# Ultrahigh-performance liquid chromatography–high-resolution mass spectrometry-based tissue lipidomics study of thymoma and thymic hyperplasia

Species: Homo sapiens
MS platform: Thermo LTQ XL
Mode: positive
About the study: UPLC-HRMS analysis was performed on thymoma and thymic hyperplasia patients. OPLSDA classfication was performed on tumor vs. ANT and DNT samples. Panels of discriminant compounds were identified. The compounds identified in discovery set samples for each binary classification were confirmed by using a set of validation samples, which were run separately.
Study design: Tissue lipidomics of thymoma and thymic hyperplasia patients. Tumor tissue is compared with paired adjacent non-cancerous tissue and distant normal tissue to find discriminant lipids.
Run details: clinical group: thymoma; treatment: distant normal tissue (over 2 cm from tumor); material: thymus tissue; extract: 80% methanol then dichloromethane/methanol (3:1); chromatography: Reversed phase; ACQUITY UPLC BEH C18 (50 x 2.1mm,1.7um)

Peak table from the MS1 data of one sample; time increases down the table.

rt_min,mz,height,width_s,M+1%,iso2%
14.26,814.663,6.1e3,9,-,-
14.26,630.616,4.4e3,13,-,-
14.26,201.008,3.9e3,20,-,-
14.26,693.561,2.7e3,7,-,-
14.26,844.698,2.7e3,12,-,-
14.26,702.255,2.5e3,9,-,-
14.28,688.606,1.5e4,8,44,-
14.28,883.644,1.3e4,9,57,23
14.28,951.631,3.7e3,7,-,-
14.28,1017.625,2.8e3,5,-,-
14.28,203.423,2.8e3,11,-,-
14.30,948.687,1.2e4,8,114,-
14.30,835.662,1.1e4,9,49,-
14.30,848.694,3.8e3,39,-,-
14.30,338.341,3.5e3,90,-,-
14.30,631.619,3.1e3,4,-,-
14.30,600.554,2.9e3,31,-,-
14.30,739.626,2.6e3,29,-,-
14.32,972.730,5.2e3,6,61,-
14.32,704.580,3.6e3,47,-,-
14.32,701.257,3.1e3,10,-,-
14.32,822.679,2.9e3,37,-,-
14.33,790.630,2.4e4,7,41,8
14.33,949.701,7.6e3,8,-,-
14.33,732.587,3.6e3,7,-,-
14.33,782.649,3.2e3,18,-,-
14.33,820.662,2.9e3,22,-,-
14.33,644.635,2.7e3,19,-,-
14.35,816.644,1.4e4,13,64,21
14.35,198.695,5.3e3,6,-,-
14.35,614.596,4.7e3,34,-,-
14.35,973.786,4.6e3,40,-,-
14.35,627.573,4.3e3,9,-,-
14.35,925.617,3.7e3,7,-,-
14.35,842.659,3.5e3,6,-,-
14.35,849.697,2.6e3,21,-,-
14.37,594.580,3.1e4,7,38,-
14.37,632.632,2.7e4,7,38,-
14.37,691.669,2.0e4,7,48,-
14.37,196.807,8.6e3,30,-,-
14.37,946.714,8.2e3,7,56,-
14.37,639.638,7.7e3,6,42,-
14.37,488.392,7.2e3,44,-,-
14.37,675.638,3.3e3,5,-,-
14.37,877.729,3.0e3,28,-,-
14.39,646.612,7.3e4,6,28,-
14.39,656.580,2.8e4,15,37,6
14.39,857.629,1.9e4,8,52,15
14.39,809.648,1.3e4,8,49,-
14.39,839.696,8.9e3,10,59,-
14.39,788.705,5.8e3,10,-,-
14.39,196.919,3.6e3,6,-,-
14.39,429.343,3.5e3,7,-,-
14.39,991.609,2.7e3,6,-,-
14.40,628.549,1.5e4,17,41,-
14.40,787.600,5.8e3,5,-,-
14.40,787.748,4.5e3,6,-,-
14.40,787.728,4.4e3,7,-,-
14.40,228.195,4.2e3,26,-,-
14.40,808.662,3.3e3,30,-,-
14.40,755.655,2.6e3,27,-,-
14.42,926.674,8.7e3,9,113,-
14.42,416.372,5.1e3,70,-,-
14.42,922.287,3.3e3,20,81,-
14.42,146.117,2.8e3,14,-,-
14.44,606.617,7.5e4,6,39,6
14.44,620.596,6.1e4,6,32,-
14.44,682.596,4.4e4,8,33,10
14.44,654.565,2.5e4,8,41,-
14.44,665.653,1.4e4,7,41,-
14.44,927.675,4.9e3,4,-,-
14.44,659.625,3.5e3,34,-,-
14.44,964.813,2.8e3,10,-,-
14.46,470.418,7.9e3,37,-,-
14.46,494.563,7.8e3,47,42,-
14.46,359.370,6.7e3,11,-,-
14.46,966.021,3.8e3,7,-,-
14.46,628.586,3.6e3,19,-,-
14.46,161.070,2.7e3,16,-,-
14.46,610.621,2.6e3,15,-,-
14.46,903.746,2.5e3,24,-,-
14.47,924.741,3.1e4,6,58,19
14.47,544.455,2.6e4,40,31,-
14.47,896.710,1.8e4,6,63,-
14.47,572.486,1.5e4,55,-,-
14.47,904.660,7.4e3,8,137,-
14.47,752.637,6.1e3,23,46,-
14.47,198.690,5.5e3,21,-,-
14.47,781.671,5.2e3,22,-,-
14.47,178.037,4.2e3,113,-,-
14.47,874.710,3.6e3,27,49,-
14.47,698.590,3.5e3,43,-,-
14.47,239.149,3.1e3,25,-,-
14.47,824.695,2.9e3,23,58,-
14.47,618.255,2.6e3,10,-,-
14.49,238.094,1.1e4,100,-,-
14.49,174.112,2.8e3,12,-,-
14.49,316.963,2.7e3,21,-,-
14.51,622.612,7.5e4,6,26,-
14.51,643.632,6.7e3,70,-,-
